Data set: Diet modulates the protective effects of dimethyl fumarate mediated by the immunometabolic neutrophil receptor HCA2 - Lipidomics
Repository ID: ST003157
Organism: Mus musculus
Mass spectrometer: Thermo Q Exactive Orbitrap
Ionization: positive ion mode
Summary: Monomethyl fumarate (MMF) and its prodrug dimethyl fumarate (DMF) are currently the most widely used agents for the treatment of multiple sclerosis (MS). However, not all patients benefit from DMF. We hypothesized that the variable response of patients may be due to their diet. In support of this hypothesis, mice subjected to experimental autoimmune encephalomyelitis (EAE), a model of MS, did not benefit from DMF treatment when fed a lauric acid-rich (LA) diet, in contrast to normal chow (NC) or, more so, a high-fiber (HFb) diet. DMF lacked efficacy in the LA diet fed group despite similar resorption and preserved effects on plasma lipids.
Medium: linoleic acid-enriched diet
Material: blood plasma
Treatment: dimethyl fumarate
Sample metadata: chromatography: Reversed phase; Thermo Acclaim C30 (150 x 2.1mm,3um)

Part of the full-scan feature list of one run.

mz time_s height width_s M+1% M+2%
2294.512 751 3.2e6 14 154 -
812.720 751 3.1e6 17 49 -
1672.223 751 2.6e6 26 99 69
411.347 751 2.4e6 14 - -
850.629 751 2.3e6 18 - -
1796.312 751 2.3e6 11 - -
611.542 751 2.0e6 18 - -
1464.894 751 1.9e6 17 107 82
1234.407 751 1.4e6 17 167 -
812.471 751 1.4e6 17 - -
1638.245 751 1.3e6 17 - -
774.544 751 1.3e6 14 - -
824.108 751 1.3e6 14 - -
1197.981 751 1.2e6 20 74 -
888.648 751 9.1e5 20 44 -
1617.187 751 7.7e5 11 - -
1169.741 751 6.2e5 17 - -
1570.181 751 5.5e5 21 - -
1232.405 751 5.4e5 14 162 -
664.458 751 3.6e5 29 - -
766.611 755 7.2e6 20 51 13
813.700 755 4.7e6 17 31 -
1240.402 755 4.6e6 14 135 -
871.667 755 1.9e6 20 59 -
835.097 755 1.6e6 20 - -
1646.711 755 1.4e6 20 87 -
1575.545 755 1.3e6 14 214 -
1982.350 755 1.2e6 14 - -
1587.039 755 1.2e6 14 - -
870.667 755 9.4e5 26 - -
1275.398 755 9.0e5 14 - -
1180.734 755 7.8e5 17 143 -
1587.539 755 7.8e5 14 - -
1253.412 755 7.6e5 14 200 -
1527.867 755 3.9e5 17 - -
1187.962 759 8.1e6 13 83 39
383.315 759 3.7e6 17 - -
850.572 759 3.5e6 20 54 78
1417.084 759 3.5e6 17 72 48
628.551 759 2.8e6 17 - -
657.581 759 1.8e6 13 - -
1714.194 759 1.3e6 17 90 85
621.449 759 1.2e6 17 44 -
1274.898 759 1.2e6 14 - -
848.650 762 4.1e6 17 58 -
1228.401 762 1.9e6 17 105 -
1226.919 762 9.1e5 20 - -
917.609 762 5.9e5 20 - -
1622.204 764 9.1e6 16 108 -
862.631 764 9.0e6 16 51 -
1596.182 764 3.6e6 19 103 -
804.628 764 2.6e6 12 - -
934.691 764 1.5e6 12 - -
1279.824 764 1.3e6 20 - -
1607.219 764 6.7e5 20 - -
1473.916 768 1.3e7 13 93 42
1572.189 768 1.2e7 13 92 64
1479.873 768 6.7e6 13 - -
1216.903 768 4.0e6 13 81 -
820.619 768 3.5e6 12 - -
1403.104 768 3.1e6 9 - -
716.596 768 2.5e6 12 - -
1584.219 768 2.1e6 22 120 -
1546.178 768 1.6e6 25 - -
880.592 768 1.2e6 12 - -
1586.200 771 3.5e6 17 - -
2244.493 771 3.2e6 14 120 -
2007.018 771 3.0e6 23 - -
2412.832 771 2.9e6 19 - -
1547.253 771 2.8e6 17 96 -
1612.718 771 2.6e6 29 - -
1561.234 771 2.6e6 17 - -
1991.508 771 1.9e6 19 - -
1978.995 771 1.6e6 16 162 -
1629.244 771 1.2e6 10 - -
1992.009 775 1.0e7 19 209 -
1587.214 775 1.0e7 19 117 -
1603.690 775 9.6e6 11 77 -
2364.335 775 5.6e6 13 265 -
2374.825 775 5.6e6 11 156 -
788.498 775 5.4e6 19 64 -
728.561 775 3.3e6 16 - -
2390.843 775 2.9e6 13 51 -
1516.166 775 2.4e6 13 - -
1984.531 775 2.3e6 13 - -
636.556 775 2.1e6 13 36 -
394.301 775 1.9e6 13 - -
789.204 775 1.8e6 16 - -
1989.004 775 1.7e6 13 136 -
1548.184 775 1.4e6 30 72 -
1989.513 775 1.3e6 13 170 -
801.113 775 1.2e6 19 - -
752.529 775 6.8e5 46 - -
2781.133 778 7.8e6 13 55 -
2363.834 778 7.1e6 13 211 -
1193.412 778 6.8e6 23 163 -
850.632 778 6.0e6 19 66 21
754.573 778 5.5e6 16 48 -
2780.623 778 4.9e6 13 125 69
1542.181 778 4.5e6 13 115 51
1577.015 778 4.2e6 13 - -
1577.443 778 3.9e6 16 - -
1970.028 778 3.6e6 16 227 -
1577.057 778 2.8e6 13 - -
2384.319 778 2.1e6 13 - -
394.051 778 1.9e6 16 - -
265.199 778 1.9e6 13 - -
2410.832 778 1.8e6 19 - -
265.311 778 1.8e6 13 - -
613.556 778 1.8e6 16 - -
1985.020 778 1.5e6 16 - -
2794.639 778 1.4e6 13 - -
2034.502 778 1.4e6 20 - -
265.255 778 1.4e6 13 - -
788.412 778 1.1e6 26 - -
826.631 781 1.3e7 36 52 16
2004.036 781 5.1e6 16 157 -
770.571 781 4.1e6 16 52 -
1558.176 781 3.5e6 12 - -
2420.303 781 2.9e6 19 109 -
990.703 781 2.6e6 13 - -
2420.812 781 2.3e6 20 118 -
629.551 781 2.0e6 13 - -
1615.242 781 1.9e6 19 - -
2397.338 781 1.8e6 12 329 -
789.759 781 1.4e6 23 - -
2017.539 781 1.0e6 23 125 -
799.608 784 3.4e6 26 116 -
1609.735 784 3.0e6 13 215 -
1644.226 784 2.5e6 13 69 -
2026.001 784 2.3e6 23 219 -
2039.529 784 2.2e6 20 - -
2039.023 784 1.9e6 26 - -
2035.008 784 1.5e6 20 - -
2432.825 784 9.6e5 20 - -
1666.196 787 6.5e6 16 121 59
1621.264 787 6.0e6 20 107 67
1238.398 787 3.3e6 27 156 -
1215.932 787 3.1e6 13 172 -
1632.201 787 3.0e6 16 198 -
1644.730 787 2.4e6 13 39 -
1666.696 787 2.0e6 10 - -
2454.802 787 1.8e6 20 92 -
1641.197 787 1.7e6 10 112 -
1250.428 787 1.4e6 14 82 -
742.609 787 6.4e5 17 - -
864.648 791 8.6e6 20 59 20
826.572 791 4.2e6 26 46 15
811.101 791 3.4e6 29 - -
1272.891 791 2.3e6 14 - -
848.653 791 1.4e6 20 77 -
1735.187 791 1.3e6 14 - -
1307.389 791 1.1e6 14 - -
1247.391 791 1.1e6 14 - -
751.527 791 1.0e6 29 - -
847.664 791 1.0e6 40 - -
1251.406 791 9.9e5 20 138 -
1683.184 791 7.7e5 14 102 -
901.638 791 7.4e5 26 - -
1623.741 791 4.2e5 14 - -
764.641 794 3.7e6 14 53 11
1217.413 794 2.6e6 14 125 -
946.574 794 2.4e6 23 58 -
895.577 794 2.3e6 29 44 -
602.587 794 1.6e6 14 34 -
686.574 794 9.7e5 14 - -
984.707 794 9.5e5 14 - -
1429.119 794 9.2e5 14 97 -
868.556 794 9.1e5 26 66 41
886.628 794 8.6e5 14 - -
893.604 794 7.5e5 26 - -
1285.905 794 7.0e5 14 - -
1082.549 794 6.0e5 30 - -
829.643 794 3.4e5 14 - -
1624.221 798 9.2e6 17 104 59
804.632 798 3.0e6 17 50 -
1592.244 798 2.8e6 14 110 50
1650.235 798 2.7e6 17 105 68
782.653 798 2.4e6 14 51 -
1482.907 798 1.4e6 17 96 92
1692.209 798 1.4e6 14 99 -
1230.419 798 1.3e6 10 116 -
823.604 798 1.1e6 19 110 -
1648.216 798 1.1e6 14 93 -
1014.563 798 1.1e6 32 64 -
1501.943 798 9.3e5 10 76 -
1618.261 798 9.1e5 13 136 -
1189.789 798 8.8e5 10 - -
1624.731 798 8.6e5 19 - -
813.118 798 8.1e5 14 - -
1499.927 798 7.6e5 10 - -
1505.890 798 7.5e5 13 116 -
1264.914 798 7.1e5 13 - -
1167.811 798 7.0e5 13 - -
1647.287 798 5.4e5 10 - -
1636.246 798 5.1e5 17 - -
1456.139 798 3.6e5 25 - -
963.565 798 3.4e5 22 - -
904.602 801 8.8e6 22 53 17
860.614 801 7.8e6 19 54 -
834.599 801 3.9e6 35 - -
844.619 801 2.7e6 16 46 -
698.256 801 2.5e6 10 - -
852.588 801 2.4e6 16 44 21
730.576 801 2.3e6 13 - -
699.256 801 1.8e6 10 63 -
848.614 801 1.4e6 20 57 -
875.623 801 1.2e6 16 53 -
1566.231 801 1.0e6 10 83 -
928.602 801 9.9e5 19 - -
815.716 801 9.8e5 13 - -
589.555 801 9.6e5 13 - -
691.530 801 8.9e5 17 - -
815.573 801 8.5e5 19 - -
800.559 801 6.0e5 13 - -
894.572 801 6.0e5 39 - -
637.557 801 5.4e5 13 - -
1243.426 801 5.0e5 16 - -
900.685 801 5.0e5 18 - -
873.684 801 4.8e5 13 - -
732.555 801 4.8e5 61 - -
768.590 801 4.0e5 16 - -
781.559 801 3.9e5 25 - -
732.584 801 3.6e5 16 - -
804.555 801 3.3e5 66 - -
1676.245 801 3.3e5 13 - -
570.548 804 1.1e7 13 35 8
807.636 804 1.1e7 16 51 13
1398.150 804 9.2e6 13 88 39
1198.092 804 8.3e6 9 74 31
1424.165 804 6.7e6 13 89 39
605.585 804 5.8e6 16 38 8
778.619 804 4.9e6 16 48 -
778.577 804 4.4e6 16 46 -
738.625 804 3.5e6 13 44 -
808.585 804 2.8e6 60 46 -
756.636 804 2.4e6 13 47 -
782.571 804 2.4e6 83 51 -
820.619 804 2.3e6 18 68 -
972.591 804 1.3e6 42 - -
626.514 804 1.2e6 12 - -
576.571 804 1.2e6 13 - -
921.592 804 1.2e6 39 52 -
569.541 804 8.3e5 12 - -
760.621 804 8.0e5 25 46 -
890.664 804 7.1e5 25 55 -
1423.152 804 6.5e5 9 - -
299.258 804 6.3e5 9 - -
1397.140 804 5.7e5 9 - -
777.540 804 5.4e5 9 - -
968.712 804 5.0e5 25 - -
829.680 804 4.7e5 12 - -
837.115 804 4.3e5 12 - -
818.604 804 3.3e5 37 - -
798.638 807 1.1e7 22 49 10
746.571 807 8.6e6 15 47 12
605.551 807 3.8e6 15 44 8
609.534 807 2.1e6 12 - -
780.628 807 2.0e6 22 52 -
837.683 807 1.7e6 18 32 -
754.575 807 1.5e6 15 55 -
768.554 807 1.4e6 15 43 -
1197.086 807 9.0e5 12 - -
346.333 807 7.6e5 12 - -
832.583 807 6.8e5 66 72 -
1534.179 807 6.2e5 12 79 -
633.583 807 5.9e5 12 - -
1556.165 807 3.9e5 16 - -
824.652 810 9.8e6 20 51 11
603.497 810 5.8e5 12 - -
790.534 810 5.6e5 18 49 -
780.554 810 5.3e5 76 - -
859.667 810 5.1e5 15 - -
733.596 810 4.3e5 31 - -
1150.536 810 2.8e5 30 - -
858.522 810 2.2e5 12 - -
1470.908 813 1.2e6 14 84 40
942.696 813 1.2e6 14 60 -
641.512 813 1.2e6 30 46 11
1492.889 813 7.4e5 14 77 -
1487.934 813 6.7e5 18 67 -
759.612 813 5.7e5 35 - -
1359.850 813 5.1e5 11 80 -
1458.909 813 4.3e5 11 72 -
641.588 813 3.0e5 14 - -
1480.890 813 2.8e5 11 - -
1475.932 813 2.7e5 11 - -
830.649 816 5.0e6 13 51 13
790.656 816 1.6e6 10 61 16
808.669 816 1.4e6 10 52 -
628.604 816 1.1e6 13 54 -
667.528 816 9.2e5 19 53 -
1337.870 816 7.2e5 11 73 32
1496.923 816 6.1e5 13 85 42
1619.263 816 4.9e5 13 - -
1644.277 816 4.8e5 13 97 -
1518.905 816 3.6e5 16 86 -
1513.949 816 3.6e5 16 77 -
852.680 816 3.1e5 13 - -
615.572 816 2.7e5 13 - -
872.653 819 1.5e6 20 53 23
629.513 819 6.0e5 16 56 -
548.505 819 4.1e5 13 27 -
765.562 821 9.8e5 12 55 16
619.492 821 8.1e5 12 39 -
614.537 821 3.8e5 12 41 -
990.747 823 8.6e5 13 52 21
810.637 823 5.3e5 25 - -
1012.728 823 4.6e5 11 64 -
876.572 823 3.1e5 73 - -
666.640 823 2.4e5 19 40 -
565.568 826 1.5e6 13 34 -
587.549 826 7.1e5 13 44 -
1040.579 826 6.7e5 38 48 -
852.647 826 6.3e5 19 36 -
973.594 826 6.0e5 38 - -
665.588 826 5.8e5 16 64 24
761.654 826 5.8e5 19 50 -
718.576 826 5.2e5 25 46 -
1108.566 826 4.2e5 38 59 -
730.613 826 3.8e5 36 39 -
886.593 826 2.5e5 16 59 -
1176.554 826 2.5e5 31 56 -
796.586 828 4.1e5 14 43 -
690.507 828 2.5e5 79 - -
826.632 830 7.4e6 17 54 -
831.695 830 5.6e6 18 51 14
846.637 830 3.8e6 29 51 -
853.680 830 1.4e6 18 54 14
848.614 830 1.3e6 20 57 -
639.572 830 5.5e5 15 48 -
873.689 830 3.6e5 18 - -
916.603 830 3.4e5 17 63 -
921.663 830 3.3e5 13 - -
889.640 833 1.8e6 19 55 14
868.620 833 7.3e5 18 53 -
764.642 833 5.7e5 13 46 -
957.628 833 4.9e5 21 70 -
782.654 833 4.6e5 13 39 -
1635.277 833 4.1e5 13 99 50
1025.616 833 3.9e5 19 58 -
799.749 833 2.8e5 16 50 -
855.625 833 2.7e5 10 - -
602.588 833 2.6e5 22 - -
756.590 836 5.0e5 29 75 24
1168.263 836 3.4e5 12 131 -
429.373 836 3.3e5 16 - -
1648.989 836 2.7e5 16 88 -
1492.889 838 9.3e6 17 85 38
1487.934 838 8.3e6 14 80 38
682.636 838 2.7e6 14 50 12
844.688 838 2.5e6 14 54 15
1514.869 838 1.4e6 17 98 40
768.931 838 1.2e6 17 80 -
964.731 838 8.5e5 12 49 -
1582.859 838 6.6e5 17 79 41
664.625 838 6.4e5 14 53 -
1452.895 838 5.8e5 14 71 53
1504.382 838 5.6e5 12 - -
986.717 838 4.5e5 17 60 -
1504.883 838 4.2e5 12 - -
1515.372 838 4.0e5 12 75 -
612.593 838 3.5e5 14 - -
1175.743 838 3.0e5 14 158 -
1599.849 838 2.5e5 14 92 -
1654.279 838 2.3e5 12 - -
641.513 841 1.9e6 14 45 11
835.666 841 6.2e5 29 - -
814.693 841 5.8e5 14 - -
634.576 841 3.7e5 14 51 -
1197.799 841 3.3e5 11 72 -
636.558 841 3.1e5 17 - -
934.659 841 2.2e5 12 - -
1010.723 844 7.8e5 14 66 -
798.602 844 5.0e5 22 - -
1481.153 844 4.5e5 11 85 -
1455.138 844 4.1e5 14 91 37
649.518 844 3.5e5 11 57 -
891.671 844 2.5e5 13 - -
662.573 847 3.2e6 13 46 11
874.669 847 3.2e6 19 57 18
776.619 847 3.0e6 22 46 -
780.593 847 2.8e6 16 46 -
829.681 847 2.1e6 16 51 -
805.681 847 1.6e6 16 51 14
627.536 847 1.4e6 14 46 -
830.607 847 1.0e6 13 52 -
683.502 847 9.3e5 13 46 -
645.547 847 8.3e5 14 43 -
693.544 847 6.9e5 14 43 -
896.652 847 6.3e5 19 52 16
591.572 847 5.6e5 19 44 -
802.573 847 4.9e5 26 49 -
1312.068 847 4.5e5 11 106 -
824.557 847 3.9e5 27 45 -
1502.935 847 3.1e5 13 71 -
339.290 847 2.9e5 13 - -
1519.963 847 2.6e5 13 81 -
533.457 847 2.6e5 11 - -
824.654 850 8.1e6 21 50 11
